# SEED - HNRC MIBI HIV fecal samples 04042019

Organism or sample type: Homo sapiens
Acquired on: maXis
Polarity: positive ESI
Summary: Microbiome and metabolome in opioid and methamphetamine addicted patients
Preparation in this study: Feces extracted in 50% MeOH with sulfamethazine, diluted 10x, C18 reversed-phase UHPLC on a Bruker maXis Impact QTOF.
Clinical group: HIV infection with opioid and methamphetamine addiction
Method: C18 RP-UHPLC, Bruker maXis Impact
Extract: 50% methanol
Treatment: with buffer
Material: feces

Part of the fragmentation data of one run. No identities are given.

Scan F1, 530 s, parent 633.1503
top, over 70%	633.1500
low, up to 10%	207.0314; 223.0628; 224.0667; 225.0664; 227.0381; 266.9971; 268.9944; 281.0509; 282.0553; 283.0515; 285.0096; 286.0083; 287.0052; 299.0620; 300.0619; 301.0591; 343.0176; 355.0695; 356.0716; 357.0697; 358.0641; 359.0244; 360.0290; 361.0185; 362.0310; 371.1004; 631.4031

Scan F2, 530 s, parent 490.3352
top, over 70%	472.3247
high, 30 to 70%	473.3286
mid, 10 to 30%	208.0448
low, up to 10%	209.0474; 474.3256

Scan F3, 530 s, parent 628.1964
top, over 70%	355.0702
high, 30 to 70%	223.0643; 267.0002; 285.0105; 299.0624; 356.0729; 625.3906
mid, 10 to 30%	73.0482; 207.0325; 224.0649; 225.0435; 281.0520; 286.0119; 341.0195; 357.0690; 359.0301; 371.1013; 429.0939; 626.3940
low, up to 10%	149.0473; 167.0545; 268.0003; 282.0529; 297.0827; 300.0637; 301.0557; 360.0374; 372.1011

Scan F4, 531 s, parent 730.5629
top, over 70%	355.2615; 430.2970
high, 30 to 70%	309.2577; 337.2528; 356.2672
mid, 10 to 30%	245.1535; 310.2605; 357.2729; 412.2886; 414.2969; 431.2957; 712.5554; 726.9334
low, up to 10%	135.1177; 145.0991; 149.1335; 215.1824; 227.1491; 279.2285; 283.2597; 313.2694; 338.2523; 339.2636; 432.3013; 727.4366; 727.5275; 728.4957; 729.0000

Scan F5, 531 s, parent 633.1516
top, over 70%	633.1511
mid, 10 to 30%	357.0639
low, up to 10%	147.1171; 223.0644; 281.0516; 285.0071; 286.0080; 287.0168; 299.0612; 300.0746; 301.0565; 355.0688; 356.0656; 358.0750; 361.0271; 373.1140; 631.3914; 631.4513

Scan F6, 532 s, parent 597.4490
top, over 70%	595.4335; 597.4456
mid, 10 to 30%	316.2017; 318.2175
low, up to 10%	83.0866; 95.0825; 97.1019; 99.0806; 109.1023; 111.1183; 121.1008; 166.0937; 245.2282; 263.2386; 273.1497; 317.2056; 319.2198; 405.3741; 447.3845; 594.4250

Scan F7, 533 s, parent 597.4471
top, over 70%	595.4337; 597.4477
mid, 10 to 30%	316.2021
low, up to 10%	111.0832; 119.0850; 121.1008; 139.1111; 151.1502; 166.1006; 175.1532; 215.1437; 219.2140; 273.1453; 279.2344; 280.2333; 317.2090; 318.2170; 319.2232; 429.3755; 477.3994; 559.4753; 594.4376

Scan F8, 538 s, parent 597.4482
top, over 70%	595.4330; 597.4479
low, up to 10%	80.9480; 97.0986; 109.1018; 121.1004; 139.1128; 242.8508; 247.1300; 261.1486; 317.2049; 318.2150; 319.2209; 405.3717; 559.4753; 561.3970; 579.4534; 594.3673; 594.8780

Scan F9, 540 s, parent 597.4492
top, over 70%	597.4485
high, 30 to 70%	595.4312
low, up to 10%	149.1345; 279.2264; 318.2202; 594.3652; 594.8665; 595.3748

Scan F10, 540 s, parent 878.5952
top, over 70%	878.5955
low, up to 10%	255.2254; 597.4550; 641.4323; 642.4250; 875.6016; 876.5956

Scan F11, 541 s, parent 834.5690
top, over 70%	834.5702
low, up to 10%	102.0692; 265.1433; 279.2315; 354.0798; 595.4311; 597.4503; 641.4032; 701.4148; 776.5394; 831.5608; 831.6404

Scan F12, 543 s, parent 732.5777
top, over 70%	414.3006
high, 30 to 70%	415.3034
mid, 10 to 30%	339.2673
low, up to 10%	158.0803; 161.1325; 201.1644; 211.1474; 215.1769; 321.2588; 340.2722; 357.2725; 416.3051; 597.4611

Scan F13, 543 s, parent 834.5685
top, over 70%	834.5714
low, up to 10%	198.8646; 595.4478; 597.4396; 693.5035; 694.4921; 776.5328

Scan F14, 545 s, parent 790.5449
top, over 70%	790.5453
low, up to 10%	233.1662; 587.3985; 619.4288; 620.4351; 787.5677

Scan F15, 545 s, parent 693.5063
top, over 70%	693.5087
low, up to 10%	87.0438; 357.2783; 639.3921; 661.4380; 691.4824

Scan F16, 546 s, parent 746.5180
top, over 70%	746.5168
low, up to 10%	624.4683

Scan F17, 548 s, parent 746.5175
top, over 70%	746.5170
low, up to 10%	119.0890; 164.9243; 184.8878; 299.2482; 715.4964; 743.5753; 744.5124

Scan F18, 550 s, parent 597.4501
top, over 70%	597.4485
high, 30 to 70%	595.4332
low, up to 10%	142.9384; 161.1342; 316.2054

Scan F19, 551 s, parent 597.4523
top, over 70%	597.4482
mid, 10 to 30%	595.4367
low, up to 10%	80.9496; 109.1018; 279.2268; 316.2002; 318.2199; 560.4873

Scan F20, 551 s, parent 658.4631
top, over 70%	658.4651
mid, 10 to 30%	619.4311
low, up to 10%	184.8929; 341.2075; 343.2195; 405.2628; 620.4315; 621.3809; 621.4320; 621.4628; 622.4472; 623.4589

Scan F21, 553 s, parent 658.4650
top, over 70%	658.4661
high, 30 to 70%	619.4309
mid, 10 to 30%	620.4289; 621.4425
low, up to 10%	622.4482; 623.4586; 655.4141; 655.4980

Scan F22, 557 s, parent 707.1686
top, over 70%	707.1686
mid, 10 to 30%	357.0711
low, up to 10%	73.0503; 147.0633; 149.0469; 185.1353; 223.0612; 225.0462; 281.0521; 283.0459; 285.0099; 286.0112; 299.0638; 300.0682; 301.0630; 337.2502; 343.0159; 344.0151; 355.0739; 356.0700; 359.0303; 359.0615; 361.0283; 373.1034; 412.2857; 431.0902; 432.0951; 705.5052

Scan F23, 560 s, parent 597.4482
top, over 70%	597.4492
low, up to 10%	346.7891; 595.4383

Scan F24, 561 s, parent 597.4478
top, over 70%	597.4492
low, up to 10%	324.2070

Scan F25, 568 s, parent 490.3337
top, over 70%	490.3354
mid, 10 to 30%	208.0426
low, up to 10%	181.0276; 207.0347; 209.0421

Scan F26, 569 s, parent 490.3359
top, over 70%	490.3356
mid, 10 to 30%	208.0435
low, up to 10%	80.9471; 184.8904; 472.3304

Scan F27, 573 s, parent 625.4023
top, over 70%	622.0292
mid, 10 to 30%	540.0050; 623.0322
low, up to 10%	393.9704; 455.9897; 475.9906; 477.9908; 558.0171; 625.3943

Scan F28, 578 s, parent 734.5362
top, over 70%	732.5162; 734.5355
mid, 10 to 30%	357.2795; 716.5174; 717.5287
low, up to 10%	135.1149; 195.1344; 215.1811; 321.2531; 355.2649; 358.2808; 359.2984; 436.2846

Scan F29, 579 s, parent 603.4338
top, over 70%	324.2042; 603.4327
high, 30 to 70%	267.1341; 601.4184
mid, 10 to 30%	323.1981; 325.2079; 601.4760
low, up to 10%	82.9488; 116.9947; 149.1015; 184.8875; 187.0715; 600.5049

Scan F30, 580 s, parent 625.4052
top, over 70%	622.0287
mid, 10 to 30%	540.0070; 623.0309
low, up to 10%	393.9715; 455.9879; 477.9893; 541.0079; 558.0167

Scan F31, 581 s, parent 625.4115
top, over 70%	622.0285
mid, 10 to 30%	540.0058; 623.0311
low, up to 10%	393.9690; 455.9905; 477.9880; 558.0164

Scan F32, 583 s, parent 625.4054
top, over 70%	622.0283
mid, 10 to 30%	540.0071; 623.0314
low, up to 10%	393.9720; 477.9887; 558.0173; 625.3986

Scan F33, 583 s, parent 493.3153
top, over 70%	493.3132
mid, 10 to 30%	184.8876
low, up to 10%	138.9096; 187.0404; 216.9217; 490.3718

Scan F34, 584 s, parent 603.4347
top, over 70%	603.4351
high, 30 to 70%	324.2039; 601.4193
mid, 10 to 30%	267.1325
low, up to 10%	174.0612; 242.8446; 324.1665; 325.2033; 429.3337; 600.4625

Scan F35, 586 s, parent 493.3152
top, over 70%	493.3145
low, up to 10%	80.9485; 187.0356; 429.3285

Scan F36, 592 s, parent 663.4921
top, over 70%	663.4890
mid, 10 to 30%	421.2678; 576.4631; 625.4182
low, up to 10%	80.9487; 216.9248; 359.2660; 626.4164; 627.4194; 645.4938; 646.4933

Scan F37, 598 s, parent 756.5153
top, over 70%	756.5178
low, up to 10%	216.9250; 402.7375; 697.4705; 699.4846

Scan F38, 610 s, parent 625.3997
top, over 70%	622.0282
mid, 10 to 30%	540.0056; 623.0325
low, up to 10%	475.9953; 477.9886; 558.0150; 625.3987

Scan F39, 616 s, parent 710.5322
top, over 70%	414.3011; 710.5297
mid, 10 to 30%	321.2571; 339.2682; 415.3053; 708.1686
low, up to 10%	80.9495; 90.9789; 158.0838; 163.1487; 196.8669; 201.1653; 215.1760; 216.1824; 216.9210; 225.1629; 229.1576; 340.2709; 436.2792; 636.4999; 673.4892; 674.4750; 707.1824; 707.4793

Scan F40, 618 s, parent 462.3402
top, over 70%	462.3400
low, up to 10%	80.9483; 158.9652; 242.8461; 460.3058

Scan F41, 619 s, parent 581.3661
top, over 70%	581.3662
low, up to 10%	90.9770

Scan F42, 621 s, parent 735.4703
top, over 70%	699.4935
high, 30 to 70%	700.4984
mid, 10 to 30%	80.9488; 82.9464; 677.5099; 678.5321; 701.5032
low, up to 10%	132.9886; 216.9217; 419.2474; 560.5191; 735.4685

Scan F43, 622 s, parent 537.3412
top, over 70%	537.3418
mid, 10 to 30%	282.2809
low, up to 10%	80.9479; 184.8894; 281.2932; 283.2814; 535.3256

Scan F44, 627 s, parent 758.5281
top, over 70%	758.5312
low, up to 10%	90.9822; 699.4901

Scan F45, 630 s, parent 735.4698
top, over 70%	699.4945
high, 30 to 70%	700.4976
mid, 10 to 30%	673.4740; 674.4830; 678.5179; 701.5086
low, up to 10%	216.9238; 226.9509; 417.2356; 419.2482; 420.2733; 652.5035; 669.4174; 675.4967; 677.5167; 679.5251; 702.5097; 720.5530; 732.4308; 733.4457

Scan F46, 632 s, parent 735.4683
top, over 70%	699.4935
high, 30 to 70%	700.4977
mid, 10 to 30%	80.9478; 677.5086; 701.5042; 720.5621
low, up to 10%	206.8944; 216.9218; 419.2701; 436.2800; 673.4782; 674.4608; 675.4861; 678.5197; 702.5037; 733.2158

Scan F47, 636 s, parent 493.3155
top, over 70%	493.3141
low, up to 10%	80.9490; 90.9766; 132.9845; 184.8900; 318.7909

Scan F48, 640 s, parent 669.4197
top, over 70%	669.4186
low, up to 10%	80.9496; 90.9777; 158.9651; 218.9219; 226.9522

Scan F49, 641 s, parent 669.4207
top, over 70%	669.4210
low, up to 10%	80.9496; 158.9622; 206.8954; 216.9195; 226.9528

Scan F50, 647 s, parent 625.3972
top, over 70%	622.0295
mid, 10 to 30%	540.0065; 623.0318; 625.3923
low, up to 10%	331.9569; 475.9936; 477.9882; 558.0172

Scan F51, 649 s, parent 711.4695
top, over 70%	675.4968
high, 30 to 70%	676.4972
mid, 10 to 30%	80.9484; 226.9530; 653.5125; 654.5143; 677.4988
low, up to 10%	82.9459; 216.9234; 419.2529; 708.1541; 709.1624
